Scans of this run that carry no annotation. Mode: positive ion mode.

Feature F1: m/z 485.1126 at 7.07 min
137.0407 | 364 / 140.0695 | 300 / 169.0523 | 259 / 184.0741 | 643 / 223.0655 | 434 / 224.0693 | 361 / 225.0493 | 1025 / 226.0502 | 281 / 227.0398 | 780 / 263.0522 | 297 / 299.0514 | 297 / 300.0623 | 494 / 301.0542 | 1136 / 302.0589 | 284 / 319.1158 | 419 / 375.1719 | 286 / 451.3471 | 398 / 485.1115 | 10000

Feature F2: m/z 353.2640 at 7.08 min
96.0751 | 559 / 124.9931 | 2198 / 184.0731 | 10000 / 185.0771 | 1498 / 210.1587 | 574 / 264.2700 | 5649 / 265.2672 | 1229 / 319.1279 | 507 / 331.2149 | 544 / 337.1720 | 559 / 351.3125 | 499 / 353.2641 | 5029

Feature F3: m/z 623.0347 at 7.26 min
184.0745 | 815 / 287.9438 | 745 / 329.9582 | 873 / 331.9519 | 920 / 333.9398 | 606 / 351.9577 | 862 / 393.9714 | 2046 / 413.9734 | 1046 / 415.9691 | 1319 / 455.9891 | 1587 / 457.9871 | 972 / 475.9926 | 2220 / 477.9911 | 4432 / 478.9776 | 725 / 540.0057 | 10000 / 541.0123 | 1172 / 558.0196 | 4413 / 623.0327 | 8772

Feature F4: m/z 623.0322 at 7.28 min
184.0722 | 807 / 289.9414 | 829 / 331.9525 | 2040 / 351.9549 | 1430 / 353.9488 | 744 / 373.9659 | 1071 / 393.9680 | 2109 / 413.9790 | 1409 / 415.9767 | 1295 / 455.9803 | 1430 / 457.9813 | 803 / 475.9895 | 2711 / 477.9925 | 3831 / 540.0052 | 10000 / 541.0060 | 835 / 558.0158 | 3273 / 602.0244 | 723 / 623.0314 | 9864

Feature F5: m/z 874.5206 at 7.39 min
184.0736 | 10000 / 185.0746 | 594 / 277.1712 | 311 / 375.2272 | 313 / 669.4725 | 300 / 691.2683 | 458 / 691.4574 | 7725 / 691.5906 | 315 / 692.4599 | 2776 / 693.4610 | 936 / 815.4486 | 1780 / 816.4481 | 580 / 817.4392 | 493

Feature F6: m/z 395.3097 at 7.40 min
124.9972 | 707 / 127.0563 | 453 / 169.0430 | 353 / 184.0727 | 4294 / 236.2364 | 949 / 239.1304 | 369 / 254.2177 | 422 / 265.2635 | 401 / 295.2067 | 396 / 325.2070 | 364 / 395.3112 | 10000

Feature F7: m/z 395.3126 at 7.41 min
98.0941 | 424 / 147.1141 | 810 / 163.1155 | 424 / 184.0752 | 2817 / 240.0798 | 430 / 264.2720 | 941 / 393.2437 | 486 / 395.3111 | 10000

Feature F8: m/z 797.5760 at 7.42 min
184.0731 | 10000 / 375.2265 | 1078 / 612.4896 | 604 / 614.4302 | 638 / 614.5124 | 4602 / 615.4335 | 654 / 615.5151 | 1959 / 616.5218 | 399 / 797.5853 | 720

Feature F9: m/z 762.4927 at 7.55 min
137.0590 | 2781 / 184.0303 | 739 / 184.0732 | 7954 / 231.1734 | 2202 / 249.1866 | 1941 / 277.1426 | 1295 / 277.1817 | 10000 / 278.1776 | 1404 / 295.1922 | 3259 / 296.1909 | 704 / 313.2681 | 534 / 320.2173 | 807 / 589.3188 | 977 / 589.4484 | 6636 / 590.4481 | 2233 / 591.4560 | 594 / 621.4741 | 2815 / 622.4734 | 1571

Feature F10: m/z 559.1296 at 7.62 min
184.0719 | 248 / 223.0620 | 327 / 225.0475 | 190 / 225.0589 | 229 / 226.0505 | 169 / 227.0352 | 129 / 285.0020 | 128 / 287.0062 | 275 / 299.0591 | 159 / 300.0561 | 175 / 301.0590 | 453 / 302.0605 | 196 / 303.0164 | 105 / 356.0644 | 159 / 357.0579 | 263 / 358.0546 | 105 / 476.3422 | 178 / 559.1309 | 10000

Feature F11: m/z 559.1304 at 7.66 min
184.0747 | 183 / 223.0407 | 167 / 225.0399 | 306 / 225.0593 | 373 / 226.0459 | 251 / 245.1584 | 144 / 285.0194 | 237 / 299.0672 | 153 / 300.0651 | 272 / 301.0562 | 164 / 305.0139 | 200 / 341.2377 | 201 / 357.0672 | 247 / 359.0674 | 210 / 359.2510 | 215 / 415.2743 | 277 / 557.3953 | 204 / 559.1291 | 10000

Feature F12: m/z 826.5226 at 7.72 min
146.9822 | 366 / 184.0722 | 10000 / 185.0793 | 381 / 196.0666 | 365 / 200.9533 | 326 / 640.5960 | 456 / 643.3795 | 799 / 643.4584 | 3948 / 644.4533 | 1306 / 645.4404 | 347 / 645.4700 | 305 / 767.4471 | 1733 / 768.4399 | 518 / 769.4569 | 517 / 826.5131 | 783

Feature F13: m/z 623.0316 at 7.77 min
287.9475 | 712 / 289.9388 | 664 / 291.9477 | 655 / 331.9502 | 1253 / 351.9523 | 891 / 373.9631 | 742 / 393.9640 | 1441 / 395.9687 | 903 / 413.9744 | 1366 / 415.9729 | 1520 / 455.9872 | 2112 / 475.9911 | 1731 / 477.9863 | 3583 / 478.9807 | 604 / 540.0062 | 10000 / 541.0104 | 1351 / 558.0159 | 2960 / 623.0319 | 8339

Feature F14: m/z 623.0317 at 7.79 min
125.9891 | 987 / 184.0744 | 837 / 289.9431 | 926 / 329.9584 | 804 / 331.9497 | 1013 / 351.9589 | 985 / 393.9696 | 2085 / 413.9835 | 811 / 415.9578 | 1351 / 455.9841 | 1893 / 457.9803 | 1170 / 475.9951 | 2191 / 477.9888 | 4350 / 540.0063 | 10000 / 541.0115 | 1722 / 558.0175 | 3656 / 559.0256 | 833 / 623.0313 | 7854

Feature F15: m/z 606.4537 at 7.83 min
95.0768 | 462 / 104.1039 | 1002 / 107.0894 | 414 / 120.9663 | 423 / 130.0444 | 423 / 158.9627 | 409 / 184.0718 | 10000 / 185.0736 | 545 / 193.0912 | 326 / 200.9542 | 1240 / 281.1962 | 414 / 310.9170 | 326 / 461.1927 | 355 / 499.2930 | 520 / 517.2938 | 365 / 517.3445 | 686 / 588.4369 | 443 / 606.4568 | 1605

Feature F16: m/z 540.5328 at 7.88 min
105.0328 | 478 / 147.9993 | 1594 / 184.0688 | 622 / 200.9519 | 1903 / 256.2116 | 638 / 256.2633 | 10000 / 257.2327 | 947 / 257.2680 | 1328 / 283.2622 | 2250 / 284.2237 | 444 / 284.2790 | 1455 / 285.2920 | 457 / 302.3078 | 414 / 308.3101 | 393 / 311.2849 | 6250 / 312.2993 | 1637 / 413.2719 | 482 / 540.5263 | 5342

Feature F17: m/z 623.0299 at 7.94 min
104.1011 | 763 / 184.0738 | 2970 / 217.0298 | 844 / 289.9392 | 960 / 331.9478 | 991 / 351.9437 | 815 / 353.9480 | 727 / 393.9667 | 1512 / 413.9628 | 660 / 415.9686 | 1380 / 455.9867 | 1970 / 457.9759 | 670 / 475.9869 | 2396 / 477.9871 | 4791 / 540.0074 | 10000 / 541.0163 | 1292 / 558.0177 | 3182 / 623.0380 | 9387

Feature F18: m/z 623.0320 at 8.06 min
125.9868 | 744 / 184.0752 | 1763 / 289.9419 | 656 / 291.9449 | 793 / 331.9559 | 892 / 393.9680 | 1950 / 413.9730 | 1972 / 415.9708 | 1579 / 455.9846 | 1626 / 457.9873 | 692 / 475.9908 | 2077 / 477.9886 | 3182 / 540.0005 | 10000 / 541.0002 | 827 / 558.0165 | 2727 / 620.1017 | 1784 / 621.0922 | 1600 / 623.0291 | 8068

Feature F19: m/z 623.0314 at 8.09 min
184.0719 | 2822 / 331.9460 | 1479 / 351.9538 | 1226 / 393.9689 | 3266 / 413.9757 | 1424 / 415.9734 | 1797 / 455.9839 | 1677 / 475.9920 | 3192 / 477.9829 | 3747 / 539.8752 | 863 / 540.0044 | 9736 / 541.0095 | 1616 / 558.0150 | 4259 / 559.0238 | 892 / 620.1002 | 4414 / 621.0298 | 1097 / 621.0953 | 4899 / 623.0341 | 10000

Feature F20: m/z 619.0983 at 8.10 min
184.0753 | 2881 / 287.9475 | 743 / 311.9455 | 734 / 331.9496 | 1489 / 333.9509 | 660 / 351.9186 | 699 / 351.9630 | 950 / 393.9706 | 2401 / 413.9799 | 1404 / 415.9697 | 2146 / 455.9789 | 1823 / 457.9789 | 903 / 475.9958 | 2051 / 477.9937 | 2720 / 540.0032 | 8022 / 541.0097 | 1131 / 558.0177 | 2747 / 619.0952 | 10000

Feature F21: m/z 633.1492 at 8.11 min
223.0586 | 129 / 224.0614 | 104 / 225.0408 | 141 / 226.0432 | 74 / 226.9508 | 157 / 287.0022 | 83 / 299.0582 | 117 / 300.0578 | 76 / 301.0576 | 160 / 329.2339 | 152 / 355.0708 | 80 / 356.0598 | 101 / 357.0662 | 377 / 358.0583 | 99 / 361.0229 | 98 / 374.0781 | 73 / 631.4570 | 97 / 633.1472 | 10000

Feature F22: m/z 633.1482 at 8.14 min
184.0731 | 57 / 223.0601 | 97 / 224.0709 | 51 / 225.0532 | 125 / 226.9530 | 66 / 227.0419 | 72 / 285.0070 | 122 / 299.0564 | 70 / 300.0626 | 85 / 301.0557 | 83 / 355.0684 | 94 / 356.0710 | 76 / 357.0645 | 177 / 358.0694 | 106 / 359.0376 | 55 / 361.0200 | 77 / 633.1470 | 10000

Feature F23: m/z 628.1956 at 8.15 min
167.0507 | 1750 / 223.0624 | 5903 / 224.0665 | 1234 / 224.9984 | 1047 / 225.0417 | 4431 / 281.0481 | 1139 / 285.0085 | 4670 / 286.0007 | 1373 / 297.0804 | 1041 / 299.0585 | 6387 / 300.0629 | 1624 / 303.0173 | 2025 / 355.0678 | 10000 / 356.0712 | 2620 / 357.0756 | 1261 / 359.0238 | 3708 / 360.0185 | 1115 / 373.0778 | 1556

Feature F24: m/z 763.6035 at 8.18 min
146.9772 | 1100 / 184.0702 | 7754 / 185.0727 | 706 / 204.1451 | 355 / 226.9572 | 1190 / 375.3035 | 388 / 377.2956 | 988 / 393.2121 | 643 / 393.2960 | 10000 / 394.2980 | 2715 / 413.2621 | 888 / 514.4611 | 779 / 515.4689 | 411 / 620.4788 | 368 / 638.4531 | 703 / 694.4512 | 401 / 694.4965 | 348 / 694.5355 | 749

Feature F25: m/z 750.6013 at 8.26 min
184.0733 | 3394 / 189.0154 | 344 / 301.1364 | 1287 / 413.2639 | 10000 / 414.2657 | 2673 / 415.2683 | 426

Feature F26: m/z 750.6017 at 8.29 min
184.0730 | 10000 / 185.0766 | 824 / 301.1424 | 1006 / 413.2621 | 6626 / 414.2679 | 1348

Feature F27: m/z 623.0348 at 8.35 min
184.0725 | 1137 / 331.9500 | 902 / 351.9545 | 1760 / 371.9671 | 1211 / 393.9710 | 2878 / 395.9618 | 1226 / 413.9699 | 1000 / 415.9755 | 1030 / 416.9529 | 931 / 455.9863 | 3967 / 475.9675 | 1480 / 477.9858 | 3673 / 540.0067 | 9907 / 541.0168 | 1515 / 558.0186 | 4598 / 619.4512 | 1098 / 620.4539 | 1285 / 623.0305 | 10000

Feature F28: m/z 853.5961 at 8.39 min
184.0729 | 10000 / 185.0759 | 676 / 853.6039 | 2267

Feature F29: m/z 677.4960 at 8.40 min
184.0729 | 10000 / 185.0801 | 338 / 200.9500 | 1321 / 677.4944 | 6934

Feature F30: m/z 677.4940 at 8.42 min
184.0724 | 7197 / 185.0768 | 312 / 200.9510 | 1116 / 677.4947 | 10000

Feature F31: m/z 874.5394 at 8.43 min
146.9818 | 5684 / 184.0723 | 9424 / 185.0708 | 1304 / 186.0787 | 1021 / 200.9478 | 1239 / 513.2354 | 1104 / 669.4874 | 873 / 670.5166 | 927 / 691.2784 | 903 / 691.4661 | 10000 / 692.4724 | 4048 / 693.4702 | 1416 / 733.5034 | 1805 / 738.5469 | 1681 / 809.5851 | 1168 / 815.4636 | 4277 / 816.4863 | 1003 / 874.5397 | 3115

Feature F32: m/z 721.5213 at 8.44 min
174.9549 | 133 / 184.0721 | 3945 / 185.0763 | 208 / 200.9499 | 258 / 242.9394 | 187 / 264.2631 | 293 / 265.2708 | 285 / 266.2703 | 128 / 282.2794 | 152 / 721.5212 | 10000

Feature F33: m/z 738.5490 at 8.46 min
123.1193 | 90 / 184.0716 | 2502 / 185.0741 | 146 / 200.9410 | 115 / 243.2106 | 194 / 260.1999 | 89 / 260.2387 | 429 / 261.2377 | 100 / 484.3202 | 169 / 558.4929 | 105 / 576.5056 | 151 / 595.4756 | 117 / 596.4614 | 88 / 677.4564 | 89 / 735.5502 | 113 / 736.4985 | 105 / 736.5398 | 107 / 738.5458 | 10000

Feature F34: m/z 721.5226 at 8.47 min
184.0725 | 2773 / 185.0745 | 232 / 242.9371 | 130 / 252.2693 | 150 / 253.2715 | 103 / 264.2661 | 393 / 265.2737 | 358 / 266.2719 | 181 / 283.2809 | 121 / 542.4846 | 84 / 721.5214 | 10000

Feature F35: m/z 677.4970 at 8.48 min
184.0726 | 2222 / 185.0747 | 210 / 199.0968 | 113 / 200.9497 | 580 / 260.2396 | 70 / 336.9129 | 99 / 544.2686 | 92 / 675.4484 | 77 / 677.4955 | 10000

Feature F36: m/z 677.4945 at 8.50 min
125.0003 | 86 / 171.0615 | 81 / 184.0721 | 1940 / 185.0709 | 217 / 199.0873 | 61 / 200.9525 | 575 / 336.9208 | 62 / 544.2659 | 91 / 551.3564 | 61 / 675.4896 | 72 / 677.4960 | 10000

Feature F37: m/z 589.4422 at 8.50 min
127.0388 | 166 / 171.0679 | 202 / 184.0599 | 92 / 188.0640 | 101 / 199.0969 | 117 / 201.0726 | 71 / 215.0835 | 97 / 243.1188 | 78 / 252.8748 | 76 / 337.1584 | 90 / 383.2819 | 108 / 405.2300 | 92 / 463.2419 | 70 / 463.2905 | 217 / 464.3156 | 103 / 556.5150 | 83 / 587.5641 | 77 / 589.4426 | 10000

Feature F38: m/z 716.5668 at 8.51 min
174.9522 | 435 / 184.0724 | 8096 / 200.9452 | 626 / 236.2377 | 678 / 252.2664 | 1351 / 253.2637 | 336 / 254.2443 | 338 / 264.2679 | 10000 / 265.2672 | 2864 / 282.2791 | 1014 / 283.2809 | 374 / 310.9277 | 569 / 383.2778 | 396 / 506.4881 | 503 / 518.4901 | 1410 / 519.4855 | 804 / 520.4840 | 328 / 536.4949 | 656

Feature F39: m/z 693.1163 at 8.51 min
184.0179 | 437 / 184.0730 | 10000 / 185.0746 | 754 / 186.0746 | 794 / 200.9509 | 583 / 226.9539 | 1201 / 691.5114 | 1271 / 693.1180 | 9971

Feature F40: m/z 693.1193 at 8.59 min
158.9625 | 681 / 184.0732 | 10000 / 185.0762 | 881 / 200.9536 | 449 / 216.9191 | 597 / 226.8965 | 313 / 226.9512 | 1136 / 560.2554 | 875 / 691.3954 | 707 / 691.5113 | 8545 / 693.1151 | 3271

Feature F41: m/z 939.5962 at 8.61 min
146.9837 | 149 / 184.0748 | 214 / 200.9527 | 179 / 219.1772 | 144 / 226.9492 | 307 / 232.9128 | 129 / 326.9011 | 127 / 336.9384 | 124 / 617.4415 | 124 / 618.4683 | 223 / 691.4431 | 142 / 738.5667 | 140 / 800.4487 | 128 / 800.5259 | 129 / 801.4689 | 124 / 801.5321 | 221 / 937.5986 | 214 / 939.5972 | 10000

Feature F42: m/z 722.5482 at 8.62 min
131.0846 | 91 / 146.9803 | 111 / 159.1205 | 81 / 184.0728 | 1461 / 200.9553 | 97 / 243.2082 | 398 / 260.2369 | 1914 / 261.2397 | 325 / 278.2466 | 344 / 284.2943 | 294 / 285.3039 | 113 / 380.3463 | 127 / 526.5012 | 188 / 542.4909 | 80 / 544.5064 | 274 / 560.5078 | 84 / 706.5588 | 215 / 722.5523 | 10000

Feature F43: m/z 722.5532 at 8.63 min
146.9870 | 65 / 184.0724 | 1058 / 185.0762 | 105 / 200.9564 | 75 / 203.0536 | 83 / 243.2074 | 188 / 260.2366 | 1085 / 261.2358 | 257 / 278.2437 | 170 / 284.2862 | 189 / 380.3436 | 93 / 526.4586 | 69 / 542.4939 | 103 / 544.5051 | 221 / 545.5174 | 84 / 560.5070 | 156 / 706.5447 | 84 / 722.5536 | 10000

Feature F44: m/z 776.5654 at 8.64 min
146.9827 | 330 / 184.0727 | 10000 / 185.0759 | 517 / 591.4395 | 352 / 776.5641 | 3066

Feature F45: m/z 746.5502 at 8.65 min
146.9813 | 607 / 158.9608 | 833 / 167.0558 | 616 / 184.0710 | 9468 / 184.8899 | 626 / 186.0794 | 414 / 200.9528 | 4783 / 226.9437 | 930 / 264.2650 | 434 / 336.9130 | 1079 / 359.2384 | 650 / 365.1582 | 419 / 545.2719 | 405 / 607.4644 | 496 / 609.4844 | 530 / 743.5644 | 607 / 744.5771 | 482 / 746.5543 | 10000

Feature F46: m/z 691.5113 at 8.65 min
158.9638 | 405 / 184.0736 | 9448 / 185.0801 | 553 / 216.9227 | 720 / 226.9408 | 390 / 689.5179 | 398 / 691.5140 | 10000

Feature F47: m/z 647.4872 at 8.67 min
171.0629 | 405 / 226.9523 | 301 / 252.8545 | 232 / 262.1079 | 340 / 272.0674 | 248 / 275.1404 | 268 / 278.1766 | 275 / 286.2695 | 317 / 296.1811 | 307 / 307.1420 | 238 / 350.1779 | 235 / 434.9429 | 238 / 577.2755 | 497 / 644.5322 | 304 / 644.6022 | 248 / 645.4734 | 588 / 645.5721 | 281 / 647.4843 | 10000

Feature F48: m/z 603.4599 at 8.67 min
137.1414 | 223 / 199.0928 | 278 / 200.9540 | 283 / 259.7837 | 163 / 335.2363 | 174 / 337.1241 | 189 / 350.2349 | 247 / 350.2968 | 198 / 351.3159 | 251 / 463.2846 | 269 / 503.3774 | 200 / 544.2706 | 182 / 570.4459 | 305 / 570.5361 | 1320 / 571.5400 | 850 / 601.4404 | 499 / 601.5453 | 501 / 603.4598 | 10000

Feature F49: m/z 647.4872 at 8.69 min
155.0608 | 370 / 171.0585 | 286 / 184.0490 | 292 / 189.1690 | 242 / 200.9381 | 259 / 203.1355 | 242 / 226.9533 | 292 / 242.9459 | 376 / 243.1152 | 266 / 278.1943 | 296 / 283.2814 | 255 / 296.2084 | 343 / 369.3620 | 249 / 577.2770 | 682 / 586.3228 | 242 / 639.5510 | 279 / 645.4984 | 743 / 647.4833 | 10000

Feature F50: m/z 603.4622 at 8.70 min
137.0655 | 274 / 184.0658 | 529 / 200.9455 | 359 / 207.0961 | 278 / 284.2894 | 274 / 350.3108 | 330 / 397.2558 | 278 / 397.2970 | 352 / 409.2607 | 278 / 545.2717 | 319 / 570.5324 | 2573 / 571.5305 | 1133 / 572.5425 | 356 / 601.3597 | 289 / 601.4022 | 363 / 601.4897 | 411 / 601.5396 | 630 / 603.4592 | 10000

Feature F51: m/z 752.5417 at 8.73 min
158.9640 | 324 / 184.0732 | 10000 / 185.0766 | 1026 / 187.1495 | 315 / 216.9257 | 349 / 226.9435 | 538 / 257.2313 | 327 / 274.2445 | 493 / 275.2380 | 396 / 609.4837 | 490 / 610.5035 | 341 / 750.5385 | 305

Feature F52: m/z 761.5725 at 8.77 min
120.9649 | 3533 / 164.0083 | 8680 / 184.0717 | 4159 / 200.9485 | 741 / 226.9466 | 1429 / 313.2716 | 1896 / 415.2255 | 1185 / 560.2557 | 714 / 597.4910 | 2745 / 598.4974 | 1285 / 619.3467 | 772 / 619.4687 | 7899 / 620.4736 | 3921 / 621.4818 | 1164 / 717.4478 | 2703 / 718.4258 | 1289 / 718.4528 | 1418 / 761.5719 | 10000

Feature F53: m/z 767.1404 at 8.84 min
129.0465 | 210 / 184.0699 | 1106 / 200.9488 | 426 / 226.9524 | 1229 / 265.2545 | 175 / 271.2428 | 187 / 328.2643 | 246 / 339.2834 | 429 / 368.8698 | 190 / 429.3233 | 259 / 560.2745 | 247 / 623.4973 | 616 / 624.5022 | 375 / 625.4732 | 263 / 625.5161 | 249 / 764.5657 | 183 / 765.5544 | 274 / 767.1342 | 10000

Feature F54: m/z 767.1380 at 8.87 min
146.9816 | 256 / 167.0557 | 247 / 184.0727 | 1874 / 200.9201 | 306 / 200.9528 | 335 / 226.9557 | 1243 / 244.8774 | 234 / 265.2552 | 303 / 266.2613 | 232 / 337.2638 | 298 / 339.2893 | 488 / 340.2766 | 271 / 362.9288 | 355 / 560.2557 | 436 / 623.4368 | 279 / 623.5023 | 2026 / 624.5024 | 1030 / 767.1353 | 10000

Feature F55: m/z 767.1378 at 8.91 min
159.1171 | 111 / 184.0734 | 429 / 226.9524 | 114 / 299.0616 | 128 / 339.2852 | 235 / 357.0537 | 109 / 411.3184 | 117 / 418.9995 | 121 / 561.2623 | 114 / 622.4902 | 138 / 623.5012 | 340 / 624.5259 | 219 / 749.1048 | 152 / 749.1494 | 112 / 764.5253 | 112 / 764.5779 | 113 / 765.5298 | 153 / 767.1359 | 10000

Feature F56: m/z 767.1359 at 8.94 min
158.9623 | 79 / 184.0733 | 210 / 225.0682 | 105 / 226.9499 | 403 / 285.0131 | 80 / 299.0739 | 86 / 339.2865 | 144 / 356.0642 | 116 / 417.0284 | 80 / 420.9811 | 94 / 484.3240 | 87 / 560.2654 | 147 / 623.4991 | 227 / 624.5063 | 192 / 626.5089 | 81 / 765.4738 | 82 / 765.5427 | 151 / 767.1387 | 10000

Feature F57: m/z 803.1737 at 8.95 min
146.9792 | 2181 / 184.0723 | 9258 / 211.0206 | 1011 / 285.0364 | 1279 / 359.0510 | 3870 / 360.0457 | 1547 / 361.0518 | 865 / 411.3307 | 1190 / 467.1005 | 6460 / 468.1022 | 2727 / 469.1006 | 3145 / 541.1188 | 10000 / 542.1226 | 5371 / 543.1183 | 3484 / 544.1219 | 1250 / 615.1298 | 1194 / 617.4523 | 2021 / 741.4488 | 1002

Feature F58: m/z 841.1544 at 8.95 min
184.0744 | 1390 / 200.9538 | 417 / 226.9024 | 510 / 226.9523 | 1853 / 362.9238 | 659 / 374.1060 | 388 / 411.3207 | 538 / 759.5549 | 681 / 781.2046 | 873 / 782.1817 | 681 / 783.1944 | 895 / 837.1833 | 1058 / 838.1444 | 731 / 838.1960 | 998 / 838.5288 | 449 / 839.1934 | 1697 / 839.6149 | 410 / 841.1613 | 10000

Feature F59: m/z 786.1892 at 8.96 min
184.0743 | 343 / 782.0521 | 309 / 782.1885 | 4912 / 783.1865 | 10000 / 784.1887 | 8628 / 786.1847 | 2194

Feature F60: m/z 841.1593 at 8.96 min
184.0708 | 1082 / 216.9215 | 248 / 226.9309 | 361 / 226.9546 | 975 / 294.9286 | 263 / 297.0801 | 252 / 362.9247 | 461 / 411.3159 | 339 / 430.9018 | 407 / 657.5752 | 344 / 759.5466 | 235 / 782.4481 | 294 / 783.4669 | 307 / 837.1909 | 381 / 838.2134 | 1058 / 838.5631 | 242 / 839.2053 | 947 / 841.1566 | 10000

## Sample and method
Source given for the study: animalia
Instrument: maXis
Preparation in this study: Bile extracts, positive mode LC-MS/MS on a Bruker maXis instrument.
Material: bile
Method: positive mode LC-MS/MS, maXis
Study: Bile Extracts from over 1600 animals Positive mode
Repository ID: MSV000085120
